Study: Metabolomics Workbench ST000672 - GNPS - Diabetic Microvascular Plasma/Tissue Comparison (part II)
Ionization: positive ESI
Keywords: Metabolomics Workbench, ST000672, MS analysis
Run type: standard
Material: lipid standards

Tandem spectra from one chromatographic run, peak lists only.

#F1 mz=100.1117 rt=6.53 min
               m/z relative abundance
-------------------------------------
           53.0417                 27
           55.0576               1000
           83.0877                769
          100.1141                839

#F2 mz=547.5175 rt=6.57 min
               m/z relative abundance
-------------------------------------
           59.0642                  6
          123.1184                 24
          157.0840                 16
          157.0977                 10
          305.1363                 10
          322.2794                  6
          356.2929                 21
          357.2982                 21
          358.2924                 10
          384.3219                  7
          386.3458                 13
          408.3865                 41
          413.2529                  6
          413.2695                 23
          474.4332                134
          489.2512                 41
          530.3867                 14
          547.5165               1000

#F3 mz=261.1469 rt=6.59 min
               m/z relative abundance
-------------------------------------
           71.9520                 58
           98.9762               1000
           99.9802                327
          140.0027                304
          140.9603                 97
          141.0037                457
          141.0407                241
          157.0160                 49
          158.9975                 62
          159.0365                376
          159.9973                 83
          160.0346                286
          200.0584                176
          201.0299                 56
          201.0592                181
          201.0922                111
          220.0904                 97
          244.1513                 77

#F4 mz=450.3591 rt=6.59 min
               m/z relative abundance
-------------------------------------
           59.0631               1000
           60.0661                131
           60.0825                114
           88.1133                 78
          102.1247                 27
          149.0250                 56
          391.2931                 23
          432.8839                 51
          433.1986                133
          433.3440                 24

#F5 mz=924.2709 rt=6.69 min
               m/z relative abundance
-------------------------------------
          207.0317                 12
          221.0835                 13
          223.0626                 25
          266.9986                 43
          281.0502                 83
          297.0823                 25
          341.0172                116
          355.0690                326
          371.1006                300
          415.0338                 16
          429.0878                274
          445.1188                189
          503.1064                 41
          519.1370                 39
          577.1230                 12
          651.1434                 18
          889.2297                166
          924.2661               1000

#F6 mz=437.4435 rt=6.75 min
               m/z relative abundance
-------------------------------------
           57.0734                 23
           59.0663                 23
           88.1123                823
          149.0223                653
          150.0249                412
          167.0348                122
          168.0365                 22
          256.9639                121
          256.9829                 97
          262.1498                245
          279.1551                146
          350.3382                384
          391.2874                 60
          392.2845               1000
          402.3394                 61
          420.3178                 62
          437.4486                711

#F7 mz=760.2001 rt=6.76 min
               m/z relative abundance
-------------------------------------
          207.0332                 28
          223.0631                 76
          267.0027                 78
          281.0512                 97
          297.0794                 26
          341.0175                 44
          355.0686                404
          371.0999                496
          373.0828                 14
          429.0884                122
          445.1185                 52
          447.0945                 27
          757.8041                 10
          760.1960               1000

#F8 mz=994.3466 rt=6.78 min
               m/z relative abundance
-------------------------------------
           88.1133                532
          341.0208                 40
          369.9723                 83
          608.9944                 53
          659.0178                221
          809.0426                184
          809.0968                510
          821.0765                247
          911.4945                260
          916.3524                521
          932.4034                263
          934.3815                592
          943.2849                198
          959.2582               1000
          959.2968                133
          977.7308                 67

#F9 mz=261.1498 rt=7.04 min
               m/z relative abundance
-------------------------------------
           54.9902                204
           95.0906                 67
           98.9760               1000
           98.9974                 68
           99.9775                172
          101.0101                138
          140.0070                285
          141.0068                347
          141.0428                540
          143.0142                 41
          158.9985                542
          159.0298                455
          159.9995                239
          160.0365                218
          160.0463                131
          201.0612                390
          226.1433                 52

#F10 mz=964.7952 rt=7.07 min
               m/z relative abundance
-------------------------------------
          413.2656                192
          574.5165               1000
          964.7913                422

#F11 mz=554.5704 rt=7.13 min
               m/z relative abundance
-------------------------------------
          252.2690                 25
          253.2716                 35
          264.2689                243
          265.2721                400
          266.2758                197
          282.2794                 31
          283.2835                 52
          284.2857                 38
          506.5181                 33
          518.5214                112
          534.5246                 34
          536.5312               1000

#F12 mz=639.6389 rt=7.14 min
               m/z relative abundance
-------------------------------------
           88.1138                574
          264.2697                117
          282.2798                 14
          516.5133                 26
          534.5264                339
          552.5350                137
          639.6399               1000

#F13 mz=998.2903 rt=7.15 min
               m/z relative abundance
-------------------------------------
          221.0859                  9
          223.0638                 13
          266.9973                 23
          281.0513                 70
          297.0815                 14
          341.0154                 90
          355.0695                202
          371.1010                233
          415.0347                 15
          429.0881                173
          445.1198                140
          503.1084                 80
          519.1401                 29
          741.1924                  9
          947.2304                  7
          963.2426                147
          995.0902                  7
          998.2880               1000

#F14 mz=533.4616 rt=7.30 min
               m/z relative abundance
-------------------------------------
           55.0214                 21
          115.0215                 52
          143.0169                231
          144.0200                 71
          161.0312                 23
          329.2144                144
          330.2178                245
          348.2177                 36
          516.4156               1000

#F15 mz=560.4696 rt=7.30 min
               m/z relative abundance
-------------------------------------
          170.1245                 18
          317.9865                  8
          448.1268                 39
          515.4054                 10
          525.4712                 16
          558.6696                 33
          560.4707               1000

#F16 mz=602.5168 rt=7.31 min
               m/z relative abundance
-------------------------------------
           88.0766                 50
           88.1125                479
          417.2605                 12
          600.5948                 40
          602.5197               1000

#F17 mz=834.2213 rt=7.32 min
               m/z relative abundance
-------------------------------------
          207.0347                 12
          223.0636                 36
          267.0000                 46
          281.0530                 68
          297.0836                 21
          341.0173                107
          355.0699                284
          371.1011                322
          415.0381                 11
          429.0901                140
          445.1188                195
          447.0993                 17
          579.5343                  9
          731.4421                 12
          773.4622                  8
          774.4774                 32
          831.5541                 11
          834.2186               1000

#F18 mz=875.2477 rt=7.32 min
               m/z relative abundance
-------------------------------------
           59.0635                 63
          762.6098                 17
          875.2433               1000

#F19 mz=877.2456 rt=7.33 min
               m/z relative abundance
-------------------------------------
           59.0620                 50
          758.4858                 34
          762.6000                 17
          817.4914                 72
          877.2509               1000

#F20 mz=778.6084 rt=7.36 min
               m/z relative abundance
-------------------------------------
           59.0632                 18
          221.0474                 11
          473.3322                 11
          579.5345                532
          720.5536                307
          725.6152                 14
          743.6116                 40
          778.6050               1000

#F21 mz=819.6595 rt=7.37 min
               m/z relative abundance
-------------------------------------
          429.2397                 84
          445.2023                 29
          446.2047                 27
          506.2458                 22
          579.5308                189
          699.4809                 44
          715.4626                 22
          716.4601                163
          720.5483                152
          758.5007                 62
          759.5027               1000
          784.5843                 32
          785.5695                 39
          819.6714                 49

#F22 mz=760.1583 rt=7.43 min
               m/z relative abundance
-------------------------------------
          184.0733                 91
          445.1960                339
          445.2109                254
          492.3401                684
          579.5332               1000
          579.5630                161
          628.2700                101

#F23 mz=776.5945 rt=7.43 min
               m/z relative abundance
-------------------------------------
          146.9837                 21
          492.3605                 21
          579.5309                176
          579.5543                 58
          585.5478                 40
          591.3659                 43
          601.5087                 99
          602.5135                 36
          709.5253                 36
          709.5527                 26
          716.4612                167
          718.6001                 24
          725.5085                149
          726.4973                 31
          767.6107                 25
          768.6072               1000
          769.6019                146
          776.5943                910

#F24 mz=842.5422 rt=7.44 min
               m/z relative abundance
-------------------------------------
          579.5379                 23
          601.5178                 54
          725.5095                108
          784.5776                582
          842.5391               1000

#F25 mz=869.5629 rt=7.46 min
               m/z relative abundance
-------------------------------------
          579.5320                 27
          601.5149                 61
          725.5067                138
          784.5809                727
          869.5576               1000

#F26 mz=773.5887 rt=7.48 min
               m/z relative abundance
-------------------------------------
          184.0726                157
          492.3423                 48
          579.5337                 33
          601.5154                 80
          725.5068                161
          762.5970               1000
          763.6046                157
          773.5905                185

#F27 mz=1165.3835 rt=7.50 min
               m/z relative abundance
-------------------------------------
          579.5388                 27
          601.5182                 36
          725.5029                 94
          784.5811               1000
          785.5878                191
         1103.4594                 26
         1165.3722                553

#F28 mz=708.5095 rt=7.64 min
               m/z relative abundance
-------------------------------------
          439.2003                 25
          495.2647                144
          551.3274                253
          607.3923                321
          663.4542                538
          708.5084               1000

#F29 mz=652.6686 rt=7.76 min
               m/z relative abundance
-------------------------------------
           88.1131                202
          261.1085                 15
          264.2705                 25
          299.3021                 21
          309.2640                 12
          309.2803                 23
          309.3318                 24
          535.5132                 50
          565.5709                 79
          592.7812                 53
          593.0758                 15
          617.5699                 15
          617.6146                 42
          634.7838                 19
          635.3884                 16
          635.4339                 27
          635.4667                 20
          652.6692               1000

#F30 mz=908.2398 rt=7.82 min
               m/z relative abundance
-------------------------------------
          207.0334                  7
          223.0629                 19
          266.9973                 30
          281.0508                 67
          297.0815                 20
          341.0175                 70
          355.0695                202
          371.1006                216
          415.0370                  9
          429.0880                110
          445.1189                156
          503.1060                 18
          519.1370                 25
          521.1182                 12
          908.2364               1000

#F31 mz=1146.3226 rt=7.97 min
               m/z relative abundance
-------------------------------------
          221.0834                 11
          266.9987                 18
          281.0500                 52
          297.0826                  9
          341.0163                 56
          355.0696                168
          371.1007                150
          415.0372                  9
          429.0885                139
          445.1192                111
          503.1064                 48
          519.1384                 22
          577.1255                 13
          651.1431                  8
          889.2317                  7
         1095.2562                 13
         1111.2853                154
         1146.3246               1000

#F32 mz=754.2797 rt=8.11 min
               m/z relative abundance
-------------------------------------
           88.1136                390
          481.3930                 27
          719.6160                 99
          754.2750               1000

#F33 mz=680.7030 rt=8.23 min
               m/z relative abundance
-------------------------------------
          439.2005                 48
          495.2649                165
          551.3298                175
          607.3905                286
          663.4522               1000
          680.7003                125

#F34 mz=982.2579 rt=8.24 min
               m/z relative abundance
-------------------------------------
          223.0634                  9
          266.9982                 19
          281.0506                 50
          297.0824                 18
          341.0183                 61
          355.0707                181
          371.1004                198
          415.0336                  7
          429.0904                 87
          445.1188                126
          503.1057                 18
          519.1407                 31
          593.1560                  5
          982.2557               1000

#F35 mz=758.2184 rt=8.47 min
               m/z relative abundance
-------------------------------------
          147.0648                 22
          207.0326                 14
          221.0838                 38
          266.9955                  8
          281.0510                155
          295.1034                  7
          326.9671                 17
          341.0181                 74
          355.0710                 56
          369.1204                  8
          415.0385                 59
          429.0898                 80
          503.1063                129
          563.0579                  7
          741.1914                  6
          755.7863                 10
          758.2202               1000

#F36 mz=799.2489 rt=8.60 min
               m/z relative abundance
-------------------------------------
           59.0623                 57
          149.0231                 41
          167.0368                  6
          261.1411                  6
          279.1523                 12
          391.2834                121
          392.2883                114
          676.9504                 13
          679.1261                  7
          694.9822                  8
          755.2921                  6
          763.3622                  6
          799.2466               1000

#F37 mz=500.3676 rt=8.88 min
               m/z relative abundance
-------------------------------------
           59.0537                 22
           87.0588                 54
           88.1146                 64
           88.1257                 13
          102.1296                287
          194.9624                 20
          374.9769                268
          380.1638                 60
          387.0167                 99
          440.0947                 15
          442.3078                 60
          465.2707                 77
          483.3530                 79
          500.3686               1000

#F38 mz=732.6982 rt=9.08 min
               m/z relative abundance
-------------------------------------
           88.1129                139
          177.1112                  6
          373.2711                  6
          547.3323                 33
          645.5922                  6
          647.5581                  6
          696.5751                  5
          696.5961                  6
          715.5226                  9
          715.5506                  6
          715.5888                 13
          730.3566                  6
          732.6961               1000

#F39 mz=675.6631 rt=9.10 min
               m/z relative abundance
-------------------------------------
          360.3525                195
          640.6276               1000
          658.6401                 21
          675.6655                102

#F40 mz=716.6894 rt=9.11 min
               m/z relative abundance
-------------------------------------
           59.0631                164
           88.1125                 15
          356.9923                  7
          385.0062                  9
          427.0305                  7
          445.2075                 24
          446.1882                 19
          446.2105                 10
          533.4130                 18
          609.2489                 42
          612.8359                  6
          680.6309                 24
          681.4218                 18
          699.5597                 17
          699.5946                 14
          716.6900               1000

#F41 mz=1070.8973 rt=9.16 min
               m/z relative abundance
-------------------------------------
          413.2660                970
          679.6099                 23
          680.6179               1000
         1070.8885                930

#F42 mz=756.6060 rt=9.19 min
               m/z relative abundance
-------------------------------------
          100.1133                  8
          337.2411                219
          397.2945                 22
          416.3054                 14
          636.5397                 10
          696.5844                380
          756.6059               1000

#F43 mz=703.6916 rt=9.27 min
               m/z relative abundance
-------------------------------------
          184.0757                 40
          313.2295                 19
          640.6630                 27
          643.9592                  7
          680.5860                 14
          680.6047                 57
          680.6297                122
          703.6948               1000

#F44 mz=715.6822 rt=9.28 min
               m/z relative abundance
-------------------------------------
           59.0610                115
          325.1715                294
          445.1816                172
          445.2016                327
          470.3513                 42
          552.4946                 46
          552.5145                 46
          715.6887               1000

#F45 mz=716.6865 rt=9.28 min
               m/z relative abundance
-------------------------------------
           59.0633                171
           88.1136                 35
          265.1930                 11
          325.1486                  6
          445.2141                  5
          446.2073                 14
          609.2328                  6
          609.2581                 13
          714.4271                 11
          716.6941               1000

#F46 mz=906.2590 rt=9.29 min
               m/z relative abundance
-------------------------------------
          147.0653                  8
          207.0322                 12
          221.0848                 35
          267.0023                 11
          281.0513                 44
          295.1019                 12
          341.0188                 56
          355.0695                118
          400.9810                  9
          415.0421                  8
          429.0896                196
          489.0576                  6
          503.1119                 19
          577.1311                  9
          651.1431                  8
          889.2238                  9
          903.3412                  5
          906.2595               1000

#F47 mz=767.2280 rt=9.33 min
               m/z relative abundance
-------------------------------------
          207.0326                137
          223.0639                300
          266.9977                177
          281.0518                501
          297.0829                236
          341.0179                320
          355.0700               1000
          356.0683                 61
          371.1015                888
          372.1018                 90
          415.0348                 31
          429.0876                375
          430.0888                 32
          445.1183                356
          503.1124                135
          582.5421                 32
          682.6238                 90
          767.2232                750

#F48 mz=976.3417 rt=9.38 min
               m/z relative abundance
-------------------------------------
           88.1134                220
          911.4858                 93
          916.4932                 15
          976.3337               1000

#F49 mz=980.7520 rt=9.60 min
               m/z relative abundance
-------------------------------------
          221.0841                 27
          281.0509                 62
          291.2312                 89
          341.0181                 33
          355.0698                 55
          429.0878                 75
          430.0898                 36
          503.1068                 53
          504.1071                 34
          655.4922                118
          963.7261               1000
          980.7510                246

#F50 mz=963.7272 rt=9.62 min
               m/z relative abundance
-------------------------------------
          291.2323                104
          347.2589                 28
          655.4916                133
          945.7319                  6
          963.7253               1000

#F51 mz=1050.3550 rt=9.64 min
               m/z relative abundance
-------------------------------------
           88.0790                  8
           88.1139                226
          929.3680                 11
          937.5785                 33
          957.4612                  9
          963.7145                  6
          965.7728                 26
          967.5676                  9
          967.5833                 18
          983.7768                  9
          985.7152                  8
          997.6430                  9
          999.8242                  9
         1015.6537                  9
         1015.8521                 35
         1032.3535                 12
         1046.9938                 15
         1050.3514               1000

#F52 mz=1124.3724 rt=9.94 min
               m/z relative abundance
-------------------------------------
           88.1131                123
          942.9049                 15
          957.6981                 31
          957.7483                 23
         1039.6276                 24
         1057.1510                 16
         1063.7258                  8
         1064.1748                 16
         1064.4373                 32
         1064.6490                 16
         1064.7803                  8
         1124.3651               1000

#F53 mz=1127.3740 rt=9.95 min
               m/z relative abundance
-------------------------------------
           88.0788                 10
           88.1139                109
           89.1177                 10
          281.0354                 34
          413.2749                 10
          998.0029                 16
         1067.1512                116
         1067.4855                 50
         1067.5916                 17
         1067.7415                 67
         1067.7830                 33
         1097.2563                 34
         1127.3616               1000

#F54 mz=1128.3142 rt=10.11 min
               m/z relative abundance
-------------------------------------
          147.0656                  6
          207.0320                 10
          221.0841                 37
          266.9991                  6
          281.0510                 50
          295.1025                 18
          341.0175                 29
          355.0698                123
          369.1218                 13
          415.0370                 13
          429.0886                135
          503.1066                 48
          577.1223                 17
          651.1428                  8
         1095.2574                  6
         1111.2894                 44
         1124.7019                  7
         1128.3119               1000

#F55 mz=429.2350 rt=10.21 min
               m/z relative abundance
-------------------------------------
           88.1147                 76
          102.1298                 95
          103.1317                 54
          167.0653                 19
          195.9553                 21
          207.0843                 22
          262.9033                 18
          266.9799                 25
          278.9394                 25
          309.0010                 20
          309.1710                 26
          343.9209                 21
          368.9580                 98
          368.9835                 83
          369.1206                 22
          376.9256                 15
          412.1597                 15
          429.2390               1000

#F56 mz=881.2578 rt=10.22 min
               m/z relative abundance
-------------------------------------
          576.8068                128
          577.8073                146
          578.8170                145
          579.8300                 77
          580.8220                 32
          581.8301                 68
          608.8624                141
          609.8561                 67
          610.8785                 36
          611.8762                 72
          612.8754                 57
          762.5203                 52
          774.5308                 26
          791.5527                 29
          792.5601                 41
          820.9982                 24
          822.6132                 54
          881.2659               1000

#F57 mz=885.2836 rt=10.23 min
               m/z relative abundance
-------------------------------------
          579.8205                 25
          580.8300                326
          581.8364                200
          582.8405                 19
          611.8812                 24
          612.8851                191
          613.8933                 95
          614.8821                  9
          822.3908                 13
          822.4377                 15
          825.4645                  9
          825.5217                  8
          885.2902               1000

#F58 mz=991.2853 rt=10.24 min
               m/z relative abundance
-------------------------------------
          266.9969                 99
          281.0420                 90
          341.0195                170
          344.0112                 71
          355.0709                363
          356.0707                161
          357.0680                156
          371.1023                215
          372.1097                111
          373.1131                 74
          430.0837                 80
          445.1174                122
          446.1134                134
          447.1114                 99
          906.2717                112
          906.3004                 75
          922.3487                 83
          991.2847               1000

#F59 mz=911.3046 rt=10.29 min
               m/z relative abundance
-------------------------------------
          605.8319                 16
          606.8445                178
          607.8515                185
          608.8585                162
          609.8644                102
          610.8725                114
          611.8784                 92
          612.8848                 57
          613.8929                 19
          818.5217                  8
          832.5389                  6
          864.5966                  7
          894.6533                  5
          911.3054               1000

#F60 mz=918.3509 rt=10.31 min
               m/z relative abundance
-------------------------------------
          612.8845                120
          613.8901                811
          614.8956                125
          918.3481               1000

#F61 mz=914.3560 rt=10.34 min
               m/z relative abundance
-------------------------------------
          608.8594                 99
          609.8661                977
          610.8729               1000
          611.8798                745
          612.8851                449
          613.8909                247
          614.8932                 36
          911.4059                 22

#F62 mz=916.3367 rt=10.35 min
               m/z relative abundance
-------------------------------------
          610.8729                 60
          611.8787                557
          612.8855                516
          613.8914                217
          614.8925                 28
          916.3376               1000

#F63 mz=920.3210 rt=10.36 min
               m/z relative abundance
-------------------------------------
          612.8837                 26
          613.8915                330
          614.8951                854
          615.8986               1000
          616.9019                 46

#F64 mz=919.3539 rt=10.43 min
               m/z relative abundance
-------------------------------------
          612.8865                 72
          613.8900                544
          614.8937                731
          615.9004                111
          916.4186                 20
          919.3499               1000

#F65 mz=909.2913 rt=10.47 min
               m/z relative abundance
-------------------------------------
          355.0704                 10
          579.5176                  6
          579.5380                  6
          580.5234                 17
          603.8336                  6
          604.8378                111
          605.8442                146
          606.8547                163
          606.9625                  6
          607.8530                139
          608.8630                119
          609.8654                 91
          610.8773                 60
          611.8680                 38
          611.8947                  7
          612.8821                 33
          613.8967                  7
          909.2943               1000

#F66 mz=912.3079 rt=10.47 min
               m/z relative abundance
-------------------------------------
          606.8458                 18
          607.8539                197
          608.8620                216
          609.8669                213
          610.8688                152
          611.8768                 97
          612.8860                 61
          613.8892                 25
          912.3145               1000

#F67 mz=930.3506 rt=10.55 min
               m/z relative abundance
-------------------------------------
          608.8607                  8
          609.8654                 77
          610.8690                 89
          611.8793                 70
          612.8848                 39
          613.8894                 20
          624.8723                  6
          624.8936                  6
          625.8954                162
          626.9009                176
          627.9064                119
          628.9108                 70
          629.9235                 25
          913.7970                 23
          930.3552               1000

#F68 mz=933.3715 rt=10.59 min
               m/z relative abundance
-------------------------------------
          611.8720                 13
          612.8810                145
          613.8891                 97
          614.8851                  7
          627.9083                 30
          628.9121                320
          629.9189                170
          630.9308                  8
          933.3727               1000

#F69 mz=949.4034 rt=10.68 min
               m/z relative abundance
-------------------------------------
          611.8704                  8
          612.8840                141
          613.8884                 87
          614.9013                  7
          643.9338                 20
          644.9395                325
          645.9484                157
          646.9604                  9
          949.4001               1000

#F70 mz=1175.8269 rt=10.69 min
               m/z relative abundance
-------------------------------------
          266.9973                 31
          281.0497                 62
          341.0172                 36
          342.0203                 32
          355.0693                168
          356.0747                 77
          357.0620                 33
          371.1031                151
          372.1067                 43
          373.0980                 49
          429.0912                111
          430.0910                 42
          431.0908                 39
          445.1217                121
          446.1197                 52
          447.1147                 36
          503.0992                 43
         1175.8287               1000

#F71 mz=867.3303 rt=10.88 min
               m/z relative abundance
-------------------------------------
          253.2527                 22
          579.5326               1000
          580.5365                579

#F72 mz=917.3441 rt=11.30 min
               m/z relative abundance
-------------------------------------
          611.8481                 19
          611.8980                 40
          612.8833                679
          613.8939                332
          614.8691                 15
          750.4894                 19
          799.6234                 26
          813.1492                 18
          822.4675                112
          852.5169                 18
          857.3916                 18
          857.7328                 18
          857.8339                 18
          882.5461                 14
          899.7488                 14
          899.7787                 14
          899.8111                 19
          917.3432               1000

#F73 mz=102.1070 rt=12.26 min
               m/z relative abundance
-------------------------------------
           53.0058                 25
           57.0730                 34
           58.0682                304
           59.8999                 21
           60.0475               1000
           60.0840                910
           72.0828                 54
           74.0985                192

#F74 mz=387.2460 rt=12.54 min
               m/z relative abundance
-------------------------------------
           59.0645                121
           88.1132                172
          102.1258                106
          173.1286                177
          180.9777                150
          215.0291                 86
          223.0048                127
          239.0174                157
          264.9584                192
          282.9657                 94
          283.0073                132
          301.9897                 97
          304.9724                 91
          326.8888                213
          326.9207                225
          327.0066                 71
          327.0779               1000
          327.2366                 71
